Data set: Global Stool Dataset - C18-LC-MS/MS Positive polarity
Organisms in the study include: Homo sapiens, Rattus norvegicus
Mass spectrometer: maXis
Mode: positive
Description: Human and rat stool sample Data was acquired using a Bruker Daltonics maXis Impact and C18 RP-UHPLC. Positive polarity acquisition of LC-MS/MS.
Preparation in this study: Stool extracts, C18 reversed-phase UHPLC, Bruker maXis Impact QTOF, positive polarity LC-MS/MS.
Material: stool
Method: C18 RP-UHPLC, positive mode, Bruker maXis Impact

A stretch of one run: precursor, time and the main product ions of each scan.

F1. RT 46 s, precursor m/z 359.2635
101.0586 31
129.1027 100
137.0565 26
143.1223 34
144.0995 38
148.0624 76
155.0806 32
162.0572 35
178.0742 28
183.1481 31
185.1646 64
186.0845 33
188.0680 25
197.1627 44
214.1917 26
229.0930 31
229.1200 39
239.1295 29
242.1030 25
245.1126 27
270.0849 27
357.1927 50

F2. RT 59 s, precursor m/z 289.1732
93.0446 11
101.0594 20
108.0443 14
110.0716 19
132.0800 15
134.0583 12
136.0734 18
137.0568 11
146.0628 14
148.0769 12
172.0778 16
175.0854 11
183.0870 13
188.0641 11
189.1211 19
213.0946 12
221.1101 12
228.0600 11
243.1239 17
275.1149 12
276.1104 12
289.1739 100

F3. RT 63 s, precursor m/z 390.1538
102.0539 7
129.0997 10
130.0513 7
132.1003 7
136.0783 7
164.0665 8
166.0850 7
167.0811 11
175.1109 7
178.0838 12
188.0689 16
189.0409 8
195.0775 6
212.1015 10
231.1013 6
236.0887 8
243.1313 8
253.1196 6
358.1343 7
360.1051 9
372.1428 8
390.1523 100

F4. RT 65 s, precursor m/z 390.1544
120.0779 8
129.0591 6
146.0611 5
150.0534 7
164.0670 6
166.0493 9
167.0820 6
168.0942 7
181.1004 6
185.0607 5
187.0721 5
188.0708 14
205.1002 7
209.1273 6
212.0995 12
231.0887 8
236.0899 11
237.0895 7
253.1157 5
370.1187 6
388.1602 11
390.1522 100

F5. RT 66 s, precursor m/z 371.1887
120.0832 16
129.1023 15
130.0491 19
130.0835 23
146.0910 22
148.0753 12
161.0541 15
173.0755 12
181.1000 13
190.0491 12
195.0076 26
200.0997 22
212.1058 18
222.1140 19
250.1133 21
257.1081 15
268.1257 12
271.1324 12
310.0924 12
355.1812 14
369.1688 31
371.1919 100

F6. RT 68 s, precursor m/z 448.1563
118.0659 5
120.0785 7
132.0794 7
144.0787 9
146.0592 32
159.0886 10
164.0692 22
165.0784 6
167.0846 4
169.0820 5
188.0688 100
201.1199 5
205.0953 20
221.0970 5
231.1021 5
243.1292 5
269.0963 7
270.0760 6
318.1302 17
446.1459 5
446.1859 5
448.1573 39

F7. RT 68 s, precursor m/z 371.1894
123.0554 8
141.0518 8
147.0742 16
148.0707 11
149.0017 11
167.0146 8
176.0686 8
182.0960 8
188.0658 11
192.1062 11
199.1828 8
204.1022 8
220.0900 8
224.0978 8
224.1362 8
237.0815 9
243.1245 8
255.1348 9
256.1271 8
271.1436 10
369.2011 14
371.1879 100

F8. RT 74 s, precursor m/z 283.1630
95.0517 5
101.0589 6
118.0886 5
119.0468 5
123.0430 4
134.0686 4
137.1055 6
138.0554 5
148.0732 5
164.1015 4
165.0518 14
165.0987 7
166.0549 7
169.0838 6
176.1001 9
183.1105 79
183.1492 8
184.1144 9
223.1310 4
237.1567 7
281.1524 7
283.1628 100

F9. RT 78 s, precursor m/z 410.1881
119.0461 18
120.0800 33
129.1001 19
136.0747 100
146.0742 16
152.0728 17
160.0810 16
173.0896 18
183.1111 23
192.1025 16
195.0604 17
199.1011 16
201.1177 25
209.0975 21
211.0346 21
214.0764 20
222.1121 16
236.1027 16
249.1567 17
326.1131 16
362.1226 17
366.1786 16

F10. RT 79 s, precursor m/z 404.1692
110.0683 6
135.0496 4
144.0799 7
150.0539 8
155.0674 4
164.0696 58
165.0698 7
206.0809 5
207.1039 4
209.1427 4
252.1006 4
260.0907 5
270.0702 6
271.0832 5
282.1118 4
300.1187 11
318.1313 45
318.2037 4
319.1378 7
358.1273 6
402.1690 4
404.1676 100

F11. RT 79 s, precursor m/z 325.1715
110.0671 33
112.0869 28
120.0801 47
125.0711 70
129.1004 27
130.9942 26
164.0710 45
166.0884 76
178.0833 27
192.0870 25
210.1097 50
216.0959 26
223.1096 25
225.1214 79
229.0577 26
231.1052 34
268.1118 39
287.1623 27
296.1340 28
307.1203 28
323.1542 32
325.1700 100

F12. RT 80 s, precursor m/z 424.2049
129.1016 26
133.0617 21
136.0738 100
137.0781 13
144.0792 14
148.0612 13
151.0745 12
155.0712 29
159.0836 12
188.0667 12
197.0784 15
197.1577 14
211.0803 43
214.1039 15
219.0670 15
237.0713 18
238.0662 12
245.0925 14
249.1561 12
261.1396 12
324.1652 12
422.1744 18

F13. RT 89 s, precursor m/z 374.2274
117.0608 6
127.0940 6
129.1005 12
144.0797 100
145.0826 14
146.0899 6
149.0037 6
161.1066 7
162.0863 6
164.0694 6
175.1187 6
196.1028 6
198.1142 5
199.1812 6
202.0800 6
224.1696 5
245.1056 6
261.1396 6
294.1363 6
358.1335 5
372.1455 9
372.1978 16

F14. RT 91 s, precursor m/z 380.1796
120.0797 100
136.0782 25
138.0551 14
139.0391 15
140.0170 15
155.0698 14
163.0354 23
165.0578 17
183.1528 14
188.0707 15
219.1474 34
225.0542 15
235.1426 16
237.0687 21
253.1339 15
265.1173 32
269.0836 15
283.1307 16
333.1052 14
378.1161 25
378.1581 24
378.1939 27

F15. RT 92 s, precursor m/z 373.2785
100.0754 10
109.0798 8
129.1039 35
139.0512 8
144.0793 62
145.0847 11
151.0780 12
155.0771 9
164.0797 8
165.0595 9
197.1622 22
199.1859 10
200.0789 9
203.0703 9
213.0101 11
214.1880 9
242.0627 10
261.1444 16
272.1258 9
311.1026 12
356.1656 11
371.1913 100

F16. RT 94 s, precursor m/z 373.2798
100.0748 9
121.0267 9
129.1007 18
133.0638 9
140.0689 9
143.0773 9
144.0796 37
146.0623 12
170.0894 9
197.1612 23
198.0830 9
200.1823 8
221.0818 9
221.1039 9
228.1116 8
252.1163 9
261.1435 12
272.1315 9
283.1355 12
328.1918 10
371.1901 100
371.2535 9

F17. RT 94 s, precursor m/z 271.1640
111.0435 24
122.0369 21
122.0621 18
133.0555 18
136.0755 37
140.0184 23
144.0991 20
146.9887 17
150.0938 22
162.0896 18
164.0726 31
165.0703 20
166.0332 19
193.0509 18
211.0763 22
214.0584 19
214.1224 17
234.1270 27
252.1337 18
253.1597 22
269.1542 20
271.1637 100

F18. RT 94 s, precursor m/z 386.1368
129.1046 18
130.0845 18
136.0800 23
144.0810 19
156.1009 33
168.0645 24
172.0952 21
174.1048 19
182.0628 17
195.0759 16
200.0731 22
209.0453 16
234.0557 21
242.1418 16
259.1359 15
294.0680 32
299.1709 17
368.1257 16
370.1339 17
384.1514 27
384.1611 20
386.1378 100

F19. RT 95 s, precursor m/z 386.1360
112.0757 14
140.0547 18
156.0997 15
167.0838 14
174.1072 16
180.0639 14
182.0664 14
189.1274 13
192.0747 17
197.0243 14
221.1456 18
222.0786 13
234.0577 28
240.0913 16
242.0945 16
248.0680 15
299.1718 23
304.1307 18
368.1332 19
384.1485 25
384.2122 16
386.1375 100

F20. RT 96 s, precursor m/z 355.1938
121.0841 24
130.0815 31
136.0779 23
140.0677 24
148.1116 32
151.0923 26
155.0729 26
156.0805 23
176.0697 34
182.0816 26
211.1119 24
213.0845 39
219.1078 26
236.1180 25
236.1296 27
237.1281 39
251.1375 26
253.0139 24
253.1400 24
295.1761 24
353.1640 35
355.1935 100

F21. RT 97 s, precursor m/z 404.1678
101.0606 25
108.0402 26
110.0713 22
120.0830 22
129.1024 22
150.0547 58
166.0705 21
170.0513 21
178.0838 20
186.0130 20
187.0841 22
187.1383 24
209.1357 20
229.1082 22
271.0421 21
272.1297 20
278.1112 20
384.1237 23
386.1646 22
402.1545 27
402.1938 21
404.1657 100

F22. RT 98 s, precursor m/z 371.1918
126.0526 17
126.0928 13
129.1034 35
130.0470 14
132.0728 16
134.0965 15
136.0771 16
149.0003 14
162.0874 22
164.0733 22
192.0708 17
199.1794 19
212.0962 19
254.1369 17
261.1435 15
271.1391 14
278.1409 14
282.1172 14
294.1454 15
353.1820 14
369.1967 34
371.1916 100

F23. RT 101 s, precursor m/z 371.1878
112.0796 18
119.0497 15
129.1022 15
130.0482 22
130.0889 22
136.0770 31
149.0574 15
173.8609 16
195.0104 16
199.1795 22
226.1059 24
236.1084 16
242.1847 17
251.0695 20
283.1345 20
323.1692 15
353.1487 18
353.1770 32
354.1952 16
369.1342 16
369.1997 17
371.1909 100

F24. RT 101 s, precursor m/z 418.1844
124.0389 8
129.1058 9
146.0778 9
149.0564 8
159.0902 13
164.0705 56
165.0748 18
166.0629 8
170.0591 9
179.0256 7
185.1710 8
239.0892 10
253.0613 9
258.1502 7
318.1334 31
356.0983 7
388.1515 8
400.1309 9
402.1549 8
416.1131 7
416.1552 12
418.1848 100

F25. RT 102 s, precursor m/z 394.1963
119.0521 21
120.0797 100
129.1014 11
136.0757 36
147.0031 11
160.0880 12
163.0822 12
164.1078 12
172.0739 11
172.1148 15
190.1015 11
209.1344 12
215.1371 11
216.1144 12
218.1199 13
219.1497 27
233.1694 13
234.1219 12
247.1271 12
271.1003 14
360.1816 13
392.1619 15

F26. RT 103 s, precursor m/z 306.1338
60.9439 29
114.0552 36
122.0196 36
150.0592 33
175.0413 35
176.0723 32
177.0653 32
181.1072 29
182.0739 38
188.0160 32
188.0694 100
190.0925 47
198.1050 33
206.0849 45
215.0742 38
240.1352 29
242.0751 31
244.0628 32
247.0827 29
290.1299 40
304.1153 58
304.1523 33

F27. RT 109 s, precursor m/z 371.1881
120.0795 22
129.1015 22
136.0734 32
140.0801 23
146.0985 24
147.1103 23
150.0872 22
155.0635 21
164.0673 24
166.0783 22
183.1100 25
185.0926 23
190.0815 28
194.0605 22
199.1770 33
208.0970 21
224.1094 25
244.1266 26
271.1340 34
310.1082 25
369.1343 29
371.1930 100

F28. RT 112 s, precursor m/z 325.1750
106.0624 9
107.0616 34
124.0818 13
126.0544 10
129.1015 11
130.0640 13
136.0739 12
146.0945 11
160.0747 14
161.0641 11
164.0772 10
179.0738 10
179.1169 12
189.1035 22
207.1133 100
208.1148 14
210.1094 50
225.1253 24
234.0760 10
264.1206 9
323.1537 9
325.1759 68

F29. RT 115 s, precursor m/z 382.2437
110.0715 97
113.0712 26
136.0756 30
163.0825 21
166.0579 33
178.1319 75
223.1516 100
224.1575 22
235.0619 22
237.0799 24
243.0758 26
244.0947 25
251.1492 46
258.1304 22
270.1234 23
276.1184 26
281.1275 24
300.1302 22
317.1594 26
336.1139 34
380.1329 27
380.1856 28

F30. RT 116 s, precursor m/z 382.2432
93.0429 15
95.0663 17
110.0712 100
120.0821 15
136.0756 17
140.0675 17
146.0969 16
178.1327 67
182.0877 14
209.0917 15
218.0703 18
221.1035 14
223.1538 52
224.1660 21
234.0754 17
244.0946 17
247.0882 17
251.1471 22
254.1127 16
265.1210 15
311.0949 15
338.1492 17
